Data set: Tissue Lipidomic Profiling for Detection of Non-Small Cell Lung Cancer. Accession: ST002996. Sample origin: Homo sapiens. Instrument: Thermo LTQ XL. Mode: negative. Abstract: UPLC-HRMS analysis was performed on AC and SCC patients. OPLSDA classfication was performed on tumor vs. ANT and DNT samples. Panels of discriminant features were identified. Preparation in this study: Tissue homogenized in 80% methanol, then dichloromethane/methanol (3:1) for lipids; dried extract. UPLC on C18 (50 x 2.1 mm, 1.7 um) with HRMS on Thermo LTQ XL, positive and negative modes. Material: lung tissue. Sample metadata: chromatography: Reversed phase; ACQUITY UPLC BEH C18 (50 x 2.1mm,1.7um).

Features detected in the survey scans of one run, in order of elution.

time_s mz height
640 906.6090 1.7e5
640 769.6238 7.1e4
641 1014.7128 1.2e5
642 858.6241 1.1e6
643 706.5826 4.7e5
644 1136.6873 7.9e4
644 226.0364 7.1e4
645 881.6761 2.3e5
645 690.5962 2.0e5
645 860.6299 1.7e5
645 862.6083 7.5e4
647 705.5794 1.0e6
647 707.5855 1.3e5
648 890.5922 1.7e5
648 958.6387 1.2e5
650 770.4974 1.2e5
650 873.6712 7.3e4
651 117.0193 1.0e5
651 175.0250 7.1e4
652 729.5658 1.5e5
652 626.5513 1.5e5
652 145.0506 1.2e5
652 868.6464 1.2e5
652 884.6410 1.1e5
654 169.0861 7.7e4
654 959.6428 7.2e4
655 677.5460 2.1e5
655 187.0411 8.0e4
655 146.0447 7.6e4
656 187.9411 2.8e5
656 136.8618 9.3e4
656 340.1298 6.9e4
657 609.5581 5.5e5
657 681.5652 1.1e5
658 865.5787 4.2e5
658 891.5978 2.2e5
658 599.5286 1.1e5
659 296.0680 1.3e5
659 1092.6618 1.2e5
659 764.5843 1.2e5
659 885.6428 8.1e4
659 119.0336 8.1e4
661 132.0191 3.9e5
663 455.1021 2.6e5
664 135.0300 5.9e5
668 718.5400 5.6e5
669 891.6821 1.1e5
669 688.5287 7.3e4
670 764.5569 2.2e5
670 299.9191 6.9e4
671 680.5430 2.2e5
671 131.0353 1.6e5
671 322.0830 9.4e4
672 714.5451 6.8e5
672 147.0298 7.1e4
673 612.5580 7.9e5
673 629.5487 3.4e5
673 821.5886 1.4e5
673 614.5641 7.9e4
673 603.5326 7.1e4
675 817.6166 1.2e5
677 1086.6723 7.1e5
677 613.5615 3.5e5
677 715.5487 3.0e5
677 820.5842 2.5e5
677 800.6264 2.1e5
677 602.5309 1.5e5
677 635.5741 1.1e5
678 770.5712 1.2e6
678 744.6133 1.0e5
678 301.0848 7.7e4
678 255.8437 7.2e4
679 170.0460 7.6e4
680 926.6351 6.9e5
680 1088.6782 1.5e5
680 869.6457 1.2e5
680 868.6467 1.0e5
680 853.6617 7.9e4
680 186.1403 7.3e4
682 278.0566 9.5e4
682 842.5281 6.9e4
684 770.9552 9.9e4
685 381.0846 6.3e5
685 351.0740 1.3e5
686 380.0881 1.9e5
686 852.6572 1.1e5
687 769.9525 2.2e5
690 805.6433 4.4e5
690 231.9313 3.4e5
690 147.0293 8.1e4
690 215.8371 7.5e4
690 113.0230 7.2e4
691 818.5837 9.5e5
692 382.0881 9.8e4
693 829.5975 7.0e4
693 217.0155 6.9e4
694 843.6597 1.1e6
694 279.0529 3.3e5
694 819.5868 2.0e5
694 770.4554 1.5e5
696 732.6012 1.4e5
696 207.0674 1.3e5
696 665.5933 9.1e4
697 866.5917 2.2e5
698 857.6757 1.1e6
698 704.5764 1.4e5
698 615.5322 8.5e4
699 714.6050 4.4e5
699 796.5866 2.1e5
699 308.9842 8.7e4
701 217.0479 1.2e6
701 174.0300 9.9e4
703 803.5802 2.6e5
703 664.5896 1.5e5
703 960.0290 1.0e5
704 817.6437 8.6e5
704 624.5580 4.4e5
704 731.5951 2.6e5
704 692.5455 1.7e5
704 816.6102 1.6e5
704 614.5294 1.5e5
704 681.5798 1.3e5
704 867.5960 1.2e5
704 797.5901 1.2e5
704 820.6099 9.5e4
704 249.0419 7.3e4
704 796.5121 7.0e4
705 126.9037 1.1e6
705 868.6080 8.1e5
705 244.0672 3.3e5
705 641.5480 3.0e5
705 782.5924 1.4e5
705 654.5562 7.4e4
705 656.5849 7.0e4
706 959.5266 9.0e4
707 704.5456 7.8e4
708 219.0456 3.7e5
708 699.5902 1.7e5
708 233.1543 8.4e4
709 673.5737 9.5e4
711 693.5795 2.9e5
711 960.6557 2.5e5
711 677.5927 2.1e5
711 869.6784 1.9e5
711 698.5869 1.8e5
711 173.0810 9.9e4
712 1121.6972 2.1e5
712 846.5654 7.5e4
713 785.9658 1.9e5
713 850.6748 1.4e5
714 725.6061 4.3e5
714 708.6164 3.8e5
714 667.5643 1.7e5
714 666.5608 1.3e5
714 242.1759 1.3e5
714 846.6271 1.2e5
714 651.5770 8.5e4
715 676.5895 4.3e5
715 1120.6933 3.5e5
715 718.5630 7.2e4
716 776.6034 3.1e5
716 943.5137 6.9e4
718 849.6712 2.5e5
718 650.5740 1.7e5
718 131.0353 1.4e5
719 792.6132 9.4e5
721 944.0156 8.1e4
724 894.6617 1.1e5
726 325.0777 4.2e5
727 873.6716 5.9e5
728 132.8666 2.9e5
728 134.8637 2.0e5
729 129.0180 6.0e5
729 265.0565 2.1e5
729 136.8620 8.8e4
731 1093.6658 8.1e4
731 139.0137 7.0e4
732 691.6084 8.5e4
732 657.5128 8.4e4
733 868.6464 1.1e5
734 818.6296 2.4e5
734 1042.6473 7.8e4
734 213.0412 7.3e4
735 733.5443 2.5e5
735 161.0346 1.6e5
735 690.6043 1.6e5
735 1092.6620 1.3e5
735 1122.7030 1.1e5
735 322.0831 1.1e5
735 189.0074 9.7e4
735 307.0670 8.3e4
735 200.0459 8.1e4
735 186.1127 7.4e4
736 293.1757 3.8e5
736 323.0792 3.7e5
736 157.0510 2.6e5
736 706.6029 1.6e5
736 122.0234 1.6e5
736 173.0460 1.5e5
736 723.5898 1.4e5
